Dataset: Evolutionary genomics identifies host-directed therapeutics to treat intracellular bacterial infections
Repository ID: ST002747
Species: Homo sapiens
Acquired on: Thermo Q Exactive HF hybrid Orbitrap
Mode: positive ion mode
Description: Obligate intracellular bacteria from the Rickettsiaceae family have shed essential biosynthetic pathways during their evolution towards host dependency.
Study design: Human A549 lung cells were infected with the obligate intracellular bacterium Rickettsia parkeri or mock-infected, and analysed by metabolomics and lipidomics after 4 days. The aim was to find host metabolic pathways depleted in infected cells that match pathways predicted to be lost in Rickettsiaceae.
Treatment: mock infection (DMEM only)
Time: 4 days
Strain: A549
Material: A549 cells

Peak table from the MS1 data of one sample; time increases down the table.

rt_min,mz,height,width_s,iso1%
11.15,930.8863,5.7e6,7,-
11.15,906.8782,3.0e6,7,23
11.15,920.8976,2.7e6,6,18
11.15,843.7810,1.9e6,6,-
11.15,932.8953,1.0e6,7,-
11.16,959.8044,4.5e6,10,58
11.16,589.5560,4.4e6,8,-
11.16,921.7886,1.8e6,9,-
11.17,895.7734,2.5e6,8,48
11.17,587.5405,1.2e6,10,55
11.17,819.7713,9.4e5,8,-
11.17,1021.8874,7.9e5,7,-
11.18,840.7503,4.3e6,8,30
11.18,931.8901,3.4e6,8,-
11.18,1051.9460,2.7e6,8,-
11.18,866.7659,2.3e6,8,37
11.18,844.7845,1.5e6,7,-
11.19,985.8205,3.1e6,8,65
11.19,922.7870,1.2e6,7,-
11.19,746.6813,7.7e5,6,-
11.20,865.7620,3.6e6,9,-
11.20,1076.9580,1.5e6,7,82
11.20,908.7726,1.0e6,3,-
11.20,773.7009,8.2e5,5,-
11.21,1064.9582,3.6e6,9,78
11.21,1050.9435,3.3e6,9,-
11.21,947.8050,9.7e5,7,70
11.22,934.7872,2.3e6,4,-
11.22,301.7955,1.7e6,2,-
11.22,418.2804,8.1e5,12,-
11.23,994.9216,3.4e6,4,62
11.23,924.8394,2.0e6,19,-
11.23,772.6970,2.0e6,5,-
11.23,1011.8360,1.6e6,7,50
11.23,951.8567,1.2e6,6,67
11.24,956.9003,1.3e6,4,-
11.24,591.5714,1.3e6,7,-
11.24,963.8574,5.1e6,12,-
11.24,915.7782,4.0e6,5,66
11.24,941.7937,3.9e6,5,72
11.24,1020.9349,3.0e6,5,73
11.24,988.8708,1.9e6,14,73
11.24,1090.9735,1.6e6,7,91
11.24,565.5542,1.5e6,5,46
11.24,892.7812,1.5e6,4,56
11.24,438.3794,1.0e6,102,-
11.25,925.8420,1.6e6,9,-
11.25,637.5575,7.5e5,7,-
11.27,962.8537,7.3e6,14,-
11.27,970.9197,2.4e6,9,75
11.27,891.7780,2.3e6,6,-
11.27,996.9339,1.7e6,7,-
11.27,917.7902,1.7e6,8,-
11.27,950.8535,1.2e6,7,-
11.27,869.7965,9.8e5,7,-
11.28,968.8631,8.0e6,9,74
11.28,822.7919,4.3e6,8,78
11.28,982.9159,1.1e6,4,-
11.28,1019.8829,9.3e5,4,-
11.28,639.5747,8.4e5,17,-
11.28,796.7761,7.4e5,8,77
11.29,848.8082,7.2e6,8,59
11.29,997.9374,1.3e6,5,-
11.30,899.7467,7.4e5,6,-
11.30,883.7731,7.0e6,7,-
11.30,925.7627,2.3e6,8,-
11.30,324.2019,7.5e5,13,-
11.31,853.8052,3.6e6,5,34
11.31,226.4550,3.4e6,7,-
11.31,965.9225,1.6e6,5,-
11.31,879.9219,1.2e6,5,-
11.31,565.5675,1.1e6,9,-
11.31,880.2976,7.3e5,3,-
11.32,605.5507,6.2e6,7,39
11.32,995.8800,3.2e6,9,-
11.32,905.3219,1.2e6,7,-
11.32,636.5570,7.5e5,4,-
11.33,960.8944,8.5e6,8,60
11.33,631.5658,2.2e6,8,-
11.33,579.5352,1.7e6,6,50
11.33,879.7203,1.1e6,3,-
11.33,906.3793,1.1e6,7,-
11.33,852.8021,6.1e6,6,-
11.33,226.2114,4.0e6,6,20
11.33,301.7871,2.7e6,6,-
11.33,232.7155,2.5e6,8,-
11.33,226.4621,2.5e6,7,-
11.33,921.8639,2.0e6,7,48
11.33,905.3481,1.6e6,4,-
11.33,232.9662,1.6e6,8,-
11.33,526.4322,1.0e6,12,-
11.33,242.1211,9.9e5,4,-
11.33,488.4060,7.6e5,6,-
11.34,226.2043,5.2e6,7,22
11.34,964.9183,4.8e6,7,-
11.34,947.8809,2.4e6,7,-
11.34,613.5588,1.0e6,16,-
11.35,935.8046,8.7e6,11,-
11.35,908.8469,5.7e6,7,-
11.35,577.5194,4.4e6,15,59
11.35,232.7080,3.5e6,8,25
11.35,603.5346,3.1e6,9,53
11.35,884.7718,2.5e6,7,-
11.35,232.9588,2.1e6,8,-
11.35,951.7772,1.4e6,9,53
11.35,632.5698,1.0e6,8,-
11.36,910.7867,6.0e6,6,-
11.36,994.8770,4.1e6,8,-
11.36,301.7969,2.9e6,7,-
11.36,1017.9527,1.9e6,8,-
11.36,926.7660,1.2e6,8,53
11.36,930.3349,8.5e5,4,-
11.36,239.2117,1.1e6,10,-
11.36,1021.8989,1.1e6,10,-
11.37,537.5368,8.0e5,7,-
11.37,239.4628,7.8e5,9,-
11.37,1015.8890,7.6e5,15,-
11.37,885.7762,7.2e5,3,-
11.38,936.8028,4.8e6,6,38
11.38,808.7763,1.8e6,4,-
11.38,944.9037,1.0e6,4,-
11.39,1084.9258,1.4e6,9,81
11.39,999.9105,9.6e5,5,-
11.39,931.9395,7.6e5,2,-
11.39,1026.9429,8.1e6,10,60
11.39,1040.9582,7.9e6,8,80
11.39,1022.9502,1.2e6,8,-
11.39,997.9385,1.1e6,5,-
11.39,918.7970,9.6e5,8,-
11.40,875.8285,2.5e6,12,-
11.40,239.2190,7.9e5,11,-
11.41,1020.8938,1.4e6,8,-
11.41,977.7907,7.9e5,7,-
11.41,961.8201,5.2e6,7,55
11.41,927.8580,1.8e6,9,-
11.42,900.8395,4.7e6,7,72
11.42,950.8545,1.7e6,5,-
11.42,866.8196,9.1e5,3,64
11.42,1023.9527,7.8e5,5,-
11.43,1058.9113,4.2e6,14,73
11.43,874.8246,4.2e6,12,-
11.43,910.8262,2.2e6,4,-
11.44,369.3519,1.8e6,6,33
11.44,1052.9590,3.1e6,12,82
11.44,1046.9111,1.3e6,4,-
11.45,892.8312,9.2e6,9,61
11.45,865.8347,8.1e6,6,-
11.45,845.7967,4.7e6,6,64
11.45,987.8360,2.8e6,11,78
11.45,551.5038,2.6e6,6,41
11.45,1067.9780,2.5e6,13,-
11.45,843.7696,2.0e6,7,-
11.45,926.8548,2.0e6,11,-
11.46,867.7783,9.3e6,10,66
11.46,819.7810,6.6e6,6,57
11.46,539.5314,1.1e6,6,-
11.46,1039.9456,9.0e5,10,-
11.46,872.8148,7.4e5,11,-
11.47,815.7472,2.4e6,6,64
11.47,894.8847,4.5e6,6,61
11.47,880.8698,4.3e6,6,62
11.47,793.7649,2.1e6,5,63
11.48,933.9056,8.2e6,8,37
11.48,842.7661,6.2e6,8,-
11.48,538.5276,6.0e6,6,-
11.48,866.8456,1.7e6,5,31
11.48,903.8553,1.5e6,7,-
11.48,847.8024,1.2e6,6,-
11.48,878.8536,1.1e6,6,57
11.49,892.8703,2.1e6,6,65
11.49,592.5751,1.6e6,8,-
11.49,871.8114,1.4e6,7,-
11.49,857.7365,1.1e6,7,-
11.49,629.5511,7.4e5,11,-
11.49,883.7520,1.1e6,7,-
11.49,924.8050,7.3e5,6,-
11.50,565.5517,3.3e6,8,46
11.50,1066.9743,3.3e6,13,-
11.50,958.9184,2.8e6,8,76
11.50,1013.8513,1.7e6,11,73
11.50,962.8579,9.6e5,5,-
11.50,935.9152,8.3e5,9,-
11.51,970.8790,8.3e6,9,75
11.51,1093.9942,1.6e6,11,-
11.51,535.5092,9.8e5,8,55
11.51,301.7978,9.6e5,4,-
11.51,952.8712,8.9e5,11,81
11.52,1078.9747,1.6e6,11,94
11.52,617.5869,8.4e5,8,-
11.52,591.5714,3.0e6,8,-
11.52,923.8039,1.1e6,9,-
11.53,1092.9902,2.0e6,10,-
11.53,949.8203,1.2e6,7,64
11.55,973.9388,2.5e6,12,29
11.55,895.8012,7.3e5,11,-
11.58,972.9342,3.4e6,12,-
11.58,984.9344,1.8e6,2,93
11.58,774.7131,1.7e6,6,72
11.58,917.8676,2.0e6,8,-
11.58,1119.0062,8.4e5,9,-
